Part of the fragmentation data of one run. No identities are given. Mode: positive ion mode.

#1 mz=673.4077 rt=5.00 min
strong (>30%): 323.1885 339.1840 341.1998 355.1798 357.1950
medium (5-30%): 301.2055 321.1726 342.2028 356.1831 358.1990

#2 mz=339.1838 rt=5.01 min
strong (>30%): 323.1876 339.1845
medium (5-30%): 131.0587 255.2014 256.1997 295.1918 324.1927
weak (<5%): 147.0929

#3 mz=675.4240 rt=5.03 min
strong (>30%): 323.1885 341.2000 355.1797 357.1954
medium (5-30%): 321.1729 324.1914 329.1631 342.2032 356.1830 358.1989

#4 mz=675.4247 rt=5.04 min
strong (>30%): 323.1884 341.1996 357.1955
medium (5-30%): 324.1918 329.1633 342.2032 355.1796 358.1987
weak (<5%): 356.1835

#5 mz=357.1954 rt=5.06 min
strong (>30%): 191.0856 197.1146 253.1804 312.2220 329.1626 357.1955
medium (5-30%): 204.1212 211.1300 254.1850 313.2257

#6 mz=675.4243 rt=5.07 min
strong (>30%): 323.1885 341.1998 357.1955
medium (5-30%): 324.1915 329.1631 342.2032 358.1990
weak (<5%): 191.0856

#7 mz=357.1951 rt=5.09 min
strong (>30%): 145.0777 147.0944 173.1119 191.0858 197.1146 253.1808 317.2002 329.1630 357.1947
medium (5-30%): 159.0948

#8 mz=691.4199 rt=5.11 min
strong (>30%): 357.1956
medium (5-30%): 339.1841 340.1881 358.1988

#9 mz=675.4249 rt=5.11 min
strong (>30%): 323.1879 339.1830 341.1996 357.1949
medium (5-30%): 324.1920 340.1884 342.2032 343.2140 345.1954 358.1984

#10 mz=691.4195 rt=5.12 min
strong (>30%): 357.1953
medium (5-30%): 339.1841 340.1904 358.1987

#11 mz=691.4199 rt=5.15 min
strong (>30%): 357.1955
medium (5-30%): 339.1841 340.1898 358.1988

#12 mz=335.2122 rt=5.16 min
strong (>30%): 107.0579 133.0767 151.0893 173.1121 243.1958 253.1811 271.1925
medium (5-30%): 147.0939 159.0956 197.1143

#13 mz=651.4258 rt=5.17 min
strong (>30%): 243.1957 271.1927 299.1897 317.1995
medium (5-30%): 151.0893 253.1813 272.1964 300.1927 318.2023 357.1948

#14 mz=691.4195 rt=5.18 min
strong (>30%): 357.1954
medium (5-30%): 339.1842 340.1896 358.1989

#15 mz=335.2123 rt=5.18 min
strong (>30%): 107.0580 133.0767 151.0891 159.0950 173.1119 243.1961 253.1813 271.1928
medium (5-30%): 147.0941 161.1108

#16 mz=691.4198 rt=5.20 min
strong (>30%): 357.1954
medium (5-30%): 323.1888 339.1836 340.1889 358.1989 689.4039
weak (<5%): 359.2046

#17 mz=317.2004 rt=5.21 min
strong (>30%): 147.0941 149.0733 159.0951 253.1814 271.1929
medium (5-30%): 105.0423 133.0769 145.0782 173.1124 227.1636

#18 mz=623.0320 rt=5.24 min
strong (>30%): 477.9853 540.0038 623.0319
medium (5-30%): 331.9441 393.9637 413.9715 455.9821 475.9896 541.0057 558.0154

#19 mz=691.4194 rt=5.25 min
strong (>30%): 349.2267 357.1958 689.4024 691.4147
medium (5-30%): 339.1840 353.2017 355.1818 358.1978 365.1284 373.1927

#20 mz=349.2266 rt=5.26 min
strong (>30%): 349.2256
medium (5-30%): 121.0753 133.0774 145.0766 159.0937 163.0914 169.0826 211.1317 253.1813 303.1844

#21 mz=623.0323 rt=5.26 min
strong (>30%): 477.9864 540.0035 623.0316
medium (5-30%): 331.9442 393.9630 413.9707 415.9666 455.9832 475.9895 558.0148

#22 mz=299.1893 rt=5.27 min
strong (>30%): 131.0614 133.0770 143.0616 145.0782 155.0638 171.0975 197.1149 199.1302 253.1812 255.1972

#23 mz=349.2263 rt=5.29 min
strong (>30%): 349.2262
medium (5-30%): 105.0419 123.0925 133.0768 161.1121 173.1116 185.1128 253.1830 257.1761 347.2074

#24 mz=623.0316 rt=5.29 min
strong (>30%): 477.9851 540.0039 623.0321
medium (5-30%): 331.9449 393.9651 413.9706 415.9669 455.9836 475.9890 558.0153

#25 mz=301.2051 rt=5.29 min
strong (>30%): 131.0611 133.0760 143.0632 145.0784 147.0941 155.0646 159.0946 199.1304 253.1802 255.1969

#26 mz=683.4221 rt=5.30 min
strong (>30%): 349.2265 353.2000 354.2032
medium (5-30%): 253.1809 269.1790 287.1874 315.1873 317.1995 333.1963 350.2284

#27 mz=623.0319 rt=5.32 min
strong (>30%): 540.0038 623.0313
medium (5-30%): 331.9453 393.9644 413.9720 415.9650 455.9825 475.9908 477.9851 558.0156

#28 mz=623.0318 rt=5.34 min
strong (>30%): 477.9851 540.0037 623.0317
medium (5-30%): 331.9451 393.9641 413.9702 415.9665 455.9829 475.9905 558.0151

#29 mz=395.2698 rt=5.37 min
strong (>30%): 395.2696
medium (5-30%): 119.0567 131.0604 135.0563 145.0771 147.0941 173.1121 199.1287 393.2322
weak (<5%): 322.3057

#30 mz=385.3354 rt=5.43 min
strong (>30%): 268.2871 292.2885 310.2989
medium (5-30%): 97.0359 109.0747 149.1094 269.2893 282.3042 311.2994 385.3353

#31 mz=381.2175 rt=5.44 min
strong (>30%): 173.1113 209.0977 268.2873 292.2883 310.2997
medium (5-30%): 95.0569 133.0747 235.1144 357.1637 375.1750

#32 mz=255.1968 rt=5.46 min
strong (>30%): 131.0610 143.0623 173.1122 185.1131
medium (5-30%): 128.0368 129.0443 132.0645 159.0948 174.1151 186.1167

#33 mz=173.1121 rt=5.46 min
strong (>30%): 91.0241 129.0446 131.0613
medium (5-30%): 115.0267 116.0358 128.0371 132.0636 143.0614 173.1132

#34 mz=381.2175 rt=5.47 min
strong (>30%): 173.1129 209.0978 268.2867 292.2882 310.3006
medium (5-30%): 133.0787 235.1150 282.3013 311.2944 357.1680

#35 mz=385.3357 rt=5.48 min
strong (>30%): 268.2868 310.3001
medium (5-30%): 95.0568 97.0356 97.0724 109.0736 269.2899 292.2884 311.2990 385.3356

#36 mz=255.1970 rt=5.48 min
strong (>30%): 131.0609 143.0621 173.1124 185.1131
medium (5-30%): 128.0370 129.0448 132.0650 174.1158 186.1167
weak (<5%): 159.0935

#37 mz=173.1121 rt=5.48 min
strong (>30%): 91.0243 131.0611
medium (5-30%): 115.0272 116.0355 128.0357 129.0450 132.0635 143.0621 173.1116

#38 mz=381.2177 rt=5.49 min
strong (>30%): 173.1123 209.0970 268.2870 310.2987
medium (5-30%): 97.0351 235.1164 265.1290 292.2892 311.2961 357.1652

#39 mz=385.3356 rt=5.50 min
strong (>30%): 268.2878 292.2887 310.2992
medium (5-30%): 83.0544 97.0363 103.0227 109.0742 269.2897 311.2970 385.3341

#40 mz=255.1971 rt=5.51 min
strong (>30%): 131.0610 143.0623 173.1122 185.1134
medium (5-30%): 128.0367 129.0446 132.0646 159.0953 174.1148 186.1169

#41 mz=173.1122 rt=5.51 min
strong (>30%): 131.0610
medium (5-30%): 91.0247 105.0420 115.0284 128.0365 129.0460 132.0637 141.0461 143.0648 173.1123

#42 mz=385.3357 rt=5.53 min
strong (>30%): 268.2869 292.2867 310.3010
medium (5-30%): 95.0561 97.0364 103.0215 109.0733 269.2907 311.2974 385.3354

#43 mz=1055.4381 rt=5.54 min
strong (>30%): 1055.4375
weak (<5%): 367.1303 385.3368 453.1667 539.2098 540.2115 625.2473 711.2854 797.3259 969.3996

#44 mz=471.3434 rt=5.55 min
strong (>30%): 175.1281 177.1444 189.1450 471.3418
medium (5-30%): 105.0420 119.0595 133.0771 135.0923 147.0943 235.1531

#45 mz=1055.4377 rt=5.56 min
strong (>30%): 1055.4377
weak (<5%): 155.0470 281.0890 367.1323 385.3365 453.1668 539.2104 625.2440 711.2860 797.3253

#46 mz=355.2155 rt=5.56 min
strong (>30%): 323.1897 355.2147
medium (5-30%): 135.0929 149.1103 324.1883 353.1973
weak (<5%): 124.9732 131.0628 159.0962 321.1868

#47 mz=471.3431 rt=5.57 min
strong (>30%): 105.0427 133.0766 135.0925 147.0929 161.1111 175.1277 189.1447 471.3427
medium (5-30%): 107.0584 173.1124

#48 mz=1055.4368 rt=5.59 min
strong (>30%): 1055.4382
weak (<5%): 357.1947 367.1291 453.1721 539.2084 671.3964 707.4257 721.4263 723.4085 797.3209

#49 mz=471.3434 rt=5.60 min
strong (>30%): 121.0743 133.0767 135.0927 147.0940 173.1123 175.1286 189.1434 471.3432
medium (5-30%): 119.0591 235.1543

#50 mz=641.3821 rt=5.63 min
strong (>30%): 641.3824
medium (5-30%): 147.0940 149.0749 187.0170 253.1792 299.1867 301.2032 333.1955 333.2317 639.2598

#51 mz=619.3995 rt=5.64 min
strong (>30%): 147.0211 165.0334 203.1616 437.3359 540.0038
medium (5-30%): 177.1439 189.1450 201.1460 261.1714 477.9851

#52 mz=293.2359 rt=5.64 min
strong (>30%): 81.0382 95.0558 109.0739 123.0926
medium (5-30%): 67.0213 93.0402 105.0406 107.0586 121.0751 135.0933

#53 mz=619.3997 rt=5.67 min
strong (>30%): 147.0210 165.0337 189.1447 203.1614 437.3362 477.9856 540.0042 558.0154
medium (5-30%): 201.1456 393.9643

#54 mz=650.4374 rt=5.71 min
strong (>30%): 184.0539
medium (5-30%): 185.0562 253.1815 269.1782 271.1929 299.1884 301.2047 315.1860 317.2009 650.4425

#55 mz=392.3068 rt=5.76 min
strong (>30%): 262.1645
medium (5-30%): 95.0558 178.0980 263.1677
weak (<5%): 80.9846 93.0405 136.0484 145.0777 375.2971

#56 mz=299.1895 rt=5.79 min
strong (>30%): 133.0777 145.0779 155.0639 253.1797 299.1869
medium (5-30%): 143.0618 147.0927 197.1144 199.1299 255.1975

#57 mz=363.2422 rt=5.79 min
strong (>30%): 363.2429
medium (5-30%): 95.0581 119.0590 133.0798 175.0559 209.0983 251.0313 361.2587
weak (<5%): 105.0427 159.0571

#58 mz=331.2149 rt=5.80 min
strong (>30%): 331.2147
medium (5-30%): 119.0593 133.0771 145.0769 147.0576 171.0970 197.1132 211.1313 227.1265 267.1576

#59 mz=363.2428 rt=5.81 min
strong (>30%): 363.2411
medium (5-30%): 95.0548 105.0452 109.0731 131.0607 133.0739 159.0941 209.0976 251.0321 361.2587

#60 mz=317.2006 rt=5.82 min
strong (>30%): 145.0779 147.0575 147.0934 149.0730 155.0632 159.0959 187.0930 197.1138 271.1910 317.2010

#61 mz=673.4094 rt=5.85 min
strong (>30%): 339.1843 357.1954 673.4077
medium (5-30%): 184.0537 321.1731 340.1884 355.1782 358.1974 375.2092 671.3937

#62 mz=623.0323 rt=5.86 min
strong (>30%): 477.9843 540.0042 558.0137 623.0308
medium (5-30%): 393.9640 413.9714 415.9657 455.9827 475.9892 541.0077

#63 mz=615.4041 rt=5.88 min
strong (>30%): 155.0638 173.1118 201.1451 211.1314 253.1809 255.1976 271.1924 299.1877 301.2039 317.2007

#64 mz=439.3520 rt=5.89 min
strong (>30%): 189.1452 191.1601 203.1619
medium (5-30%): 121.0755 133.0769 135.0930 147.0938 149.1101 204.1657 205.1770

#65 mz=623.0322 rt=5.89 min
strong (>30%): 477.9846 540.0040 623.0313
medium (5-30%): 331.9455 393.9640 413.9708 415.9655 455.9824 475.9893 558.0153

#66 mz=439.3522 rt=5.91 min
strong (>30%): 189.1450 191.1609 203.1617
medium (5-30%): 121.0752 133.0768 135.0928 147.0937 149.1101 204.1648 205.1765

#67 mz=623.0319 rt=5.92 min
strong (>30%): 477.9865 540.0042 623.0315
medium (5-30%): 393.9638 413.9708 415.9673 455.9824 475.9913 541.0050 558.0155

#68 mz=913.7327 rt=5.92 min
strong (>30%): 191.1609 203.1615 249.1707 411.3557 439.3513
medium (5-30%): 163.1261 192.1640 205.1778 412.3591 440.3560

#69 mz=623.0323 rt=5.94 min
strong (>30%): 477.9848 540.0035 623.0309
medium (5-30%): 393.9635 413.9717 415.9662 455.9832 475.9899 538.2556 558.0145

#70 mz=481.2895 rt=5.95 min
strong (>30%): 355.2165 481.2894
medium (5-30%): 356.2210
weak (<5%): 373.2278 479.3078 479.3447

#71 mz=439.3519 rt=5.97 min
strong (>30%): 189.1449 191.1613 203.1617
medium (5-30%): 121.0750 133.0768 135.0931 147.0943 149.1097 204.1643 205.1778

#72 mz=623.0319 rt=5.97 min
strong (>30%): 477.9854 540.0040 623.0323
medium (5-30%): 393.9642 413.9710 415.9677 455.9835 475.9892 538.2552 558.0145

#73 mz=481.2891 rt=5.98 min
strong (>30%): 355.2162 481.2892
medium (5-30%): 356.2188
weak (<5%): 167.0499 479.3106 479.3388

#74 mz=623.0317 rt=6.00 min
strong (>30%): 477.9862 540.0046 558.0153 623.0312
medium (5-30%): 393.9649 413.9708 415.9660 455.9820 475.9911 538.2543

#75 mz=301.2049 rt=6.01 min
strong (>30%): 131.0610 133.0778 143.0622 145.0781 147.0938 159.0952 197.1138 199.1302 253.1804 255.1947

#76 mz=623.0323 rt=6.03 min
strong (>30%): 477.9861 540.0046 623.0318
medium (5-30%): 331.9428 393.9637 413.9707 415.9669 455.9826 475.9909 558.0146

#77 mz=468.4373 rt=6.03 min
strong (>30%): 311.2835 368.3449 468.4372
medium (5-30%): 102.0626 312.2884 315.1863 328.3115 369.3477 453.3333 465.3328

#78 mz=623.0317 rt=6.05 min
strong (>30%): 477.9847 540.0040 623.0314
medium (5-30%): 331.9441 393.9641 413.9711 455.9840 475.9913 541.0070 558.0154

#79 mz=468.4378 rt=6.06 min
strong (>30%): 311.2824 368.3437 468.4360
medium (5-30%): 102.0626 133.0761 135.0935 312.2867 328.3112 369.3492 453.3325

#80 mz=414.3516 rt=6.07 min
strong (>30%): 83.0549 97.0725 102.0261 104.0427 111.0901
medium (5-30%): 69.0362 95.0559 145.0788 159.0950 293.2713

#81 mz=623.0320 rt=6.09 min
strong (>30%): 477.9847 540.0034 623.0312
medium (5-30%): 331.9449 393.9637 413.9721 415.9653 455.9824 475.9896 558.0156

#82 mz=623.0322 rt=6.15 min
strong (>30%): 540.0052 623.0325
medium (5-30%): 393.9644 413.9705 415.9684 455.9841 475.9879 477.9852 558.0145 591.2617

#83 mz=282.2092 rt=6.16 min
strong (>30%): 134.0722 282.2093
medium (5-30%): 135.0758 210.1112 211.1188

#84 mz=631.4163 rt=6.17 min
strong (>30%): 631.4184
medium (5-30%): 173.1122
weak (<5%): 253.1815 255.1966 269.1761 271.1925 299.1888 301.2041 315.1852 317.2012

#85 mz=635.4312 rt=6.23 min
strong (>30%): 133.0771 173.1125 253.1802 255.1965 301.2047 317.2000 565.2427
medium (5-30%): 159.0968 299.1894 302.2072

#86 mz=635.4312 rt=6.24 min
strong (>30%): 173.1122 255.1974 301.2048 317.2004 565.2444
medium (5-30%): 133.0769 147.0933 253.1803 271.1934 302.2097

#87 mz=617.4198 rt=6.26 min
strong (>30%): 173.1123 253.1813 271.1939 299.1889 317.1994 477.9851 540.0039
medium (5-30%): 149.0728 211.1310 558.0154

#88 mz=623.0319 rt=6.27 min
strong (>30%): 477.9860 540.0038 558.0148 623.0315
medium (5-30%): 331.9445 393.9638 413.9722 415.9680 455.9832 475.9898

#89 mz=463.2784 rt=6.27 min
strong (>30%): 355.2158 463.2777
medium (5-30%): 356.2175
weak (<5%): 95.0564 133.0783 145.0794 165.0692 177.0351 373.2258 461.3003

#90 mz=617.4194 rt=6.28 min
strong (>30%): 173.1122 211.1310 253.1809 271.1924 299.1898 317.2013 477.9851 540.0043 558.0144
medium (5-30%): 393.9643

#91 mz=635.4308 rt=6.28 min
strong (>30%): 173.1123 253.1815 255.1971 301.2049 317.2007 565.2429
medium (5-30%): 133.0767 271.1927 299.1887 302.2068

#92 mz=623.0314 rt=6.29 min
strong (>30%): 477.9862 540.0041 623.0320
medium (5-30%): 331.9443 393.9639 413.9715 415.9680 455.9821 475.9901 558.0147

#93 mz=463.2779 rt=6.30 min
strong (>30%): 355.2182 463.2779
medium (5-30%): 168.0443 356.2201 461.3064
weak (<5%): 109.0745 133.0776 165.0689 460.3448 461.3498

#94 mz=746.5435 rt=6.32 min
strong (>30%): 260.2236 261.2077 272.2463 278.2346 514.4578 532.4714 566.4749
medium (5-30%): 231.1940 243.1982 534.4816

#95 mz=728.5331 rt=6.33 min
strong (>30%): 184.0533 260.2231 276.2205 294.2304 548.4650
medium (5-30%): 155.1223 167.1208 272.2458 532.4664 549.4683

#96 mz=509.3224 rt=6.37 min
strong (>30%): 256.2489 315.1466 411.3545 412.3611 509.3216
medium (5-30%): 283.2506 316.1505 325.1660 467.3444 491.3100

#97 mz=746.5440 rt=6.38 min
strong (>30%): 260.2241 261.2116 272.2457 278.2356 514.4597 532.4706
medium (5-30%): 184.0545 231.1952 294.2303 566.4775

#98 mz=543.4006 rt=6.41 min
strong (>30%): 543.4000
medium (5-30%): 540.5352
weak (<5%): 256.2510 283.2496 284.2824 311.2823 540.4080 541.3486 541.3951 541.5363

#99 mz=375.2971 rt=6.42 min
strong (>30%): 157.0795 209.1147 235.1320 249.1499 250.1558 251.1636 375.2973
medium (5-30%): 195.0986 223.1298 236.1358

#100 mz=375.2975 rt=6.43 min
strong (>30%): 157.0787 209.1133 211.1321 223.1307 235.1320 249.1492 250.1572 251.1641 375.2979
medium (5-30%): 195.0991

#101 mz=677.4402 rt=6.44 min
strong (>30%): 325.1664 340.1907 341.1978 357.1949 675.4573
medium (5-30%): 184.0550 271.1552 329.1975 339.1828 358.1995

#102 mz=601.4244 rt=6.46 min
strong (>30%): 173.1120 255.1971 301.2050
medium (5-30%): 107.0580 133.0764 147.0942 193.1033 245.1387 256.2010 302.2089

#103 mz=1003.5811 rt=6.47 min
strong (>30%): 259.1557 937.5853 970.5817 971.5878 1003.5814
medium (5-30%): 260.1599 529.2766 694.3685 938.5906 972.5887

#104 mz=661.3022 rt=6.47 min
strong (>30%): 341.1985 359.2097 459.2136 473.2313 515.2411 575.2645 576.2662 659.4247 661.3027
medium (5-30%): 487.2472

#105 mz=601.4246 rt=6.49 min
strong (>30%): 173.1123 255.1971 301.2049
medium (5-30%): 107.0577 133.0768 147.0937 174.1161 193.1039 245.1384 302.2077

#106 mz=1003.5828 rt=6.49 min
strong (>30%): 259.1552 937.5850 970.5844 971.5874 1003.5794
medium (5-30%): 260.1598 529.2751 694.3768 938.5940 972.5929

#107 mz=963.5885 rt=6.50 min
strong (>30%): 219.1579 237.0971 259.1555 293.1644 671.4193 672.4163
medium (5-30%): 184.0543 260.1609 379.2419 963.5933

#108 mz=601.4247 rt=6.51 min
strong (>30%): 173.1120 255.1968 301.2047
medium (5-30%): 133.0773 147.0939 174.1160 185.1149 193.1046 245.1392 302.2078

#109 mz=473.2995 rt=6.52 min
strong (>30%): 321.1724 339.1852
medium (5-30%): 93.0425 131.0609 163.0552 207.0125 322.1748 340.1881 471.3380 471.3717

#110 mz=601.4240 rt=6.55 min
strong (>30%): 173.1124 255.1961
medium (5-30%): 109.0742 133.0770 159.0948 174.1158 185.1128 256.1998 301.2050 302.2084

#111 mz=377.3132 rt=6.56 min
strong (>30%): 157.0791 159.0952 377.3119
medium (5-30%): 142.0550 149.1097 158.0844 171.0969 197.1144 252.1717 253.1812

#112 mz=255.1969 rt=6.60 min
strong (>30%): 131.0610 143.0620 173.1131 185.1127
medium (5-30%): 117.0422 128.0377 129.0454 133.0756 155.0640 174.1150

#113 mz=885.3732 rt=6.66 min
strong (>30%): 119.0594 441.3699 575.2643 767.2925 807.3242 885.3724
medium (5-30%): 649.2119 689.2452 768.2958 808.3280

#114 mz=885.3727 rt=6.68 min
strong (>30%): 575.2632 576.2670
medium (5-30%): 119.0593 515.2416 516.2420 689.2498 767.2891 807.3214 869.5596 885.3738

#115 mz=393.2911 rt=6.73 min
strong (>30%): 149.0007 393.2906
medium (5-30%): 150.0039 391.2936
weak (<5%): 167.0125

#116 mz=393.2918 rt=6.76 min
strong (>30%): 149.0003
medium (5-30%): 150.0042 393.2915
weak (<5%): 95.0570

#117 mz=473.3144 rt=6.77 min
strong (>30%): 305.1193 361.1847
medium (5-30%): 249.0528 306.1226 362.1879 417.2493
weak (<5%): 250.0570 418.2493

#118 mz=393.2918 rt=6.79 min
strong (>30%): 149.0005
medium (5-30%): 95.0574 133.0765 145.0777 147.0952 150.0047 157.0800 159.0956 161.1103 393.2910

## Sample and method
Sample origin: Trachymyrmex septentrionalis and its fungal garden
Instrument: impact HD
Extract: dichloromethane:methanol 2:1
Material: fungus garden
Latitude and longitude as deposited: 34.61 N, 78.62 W
Project: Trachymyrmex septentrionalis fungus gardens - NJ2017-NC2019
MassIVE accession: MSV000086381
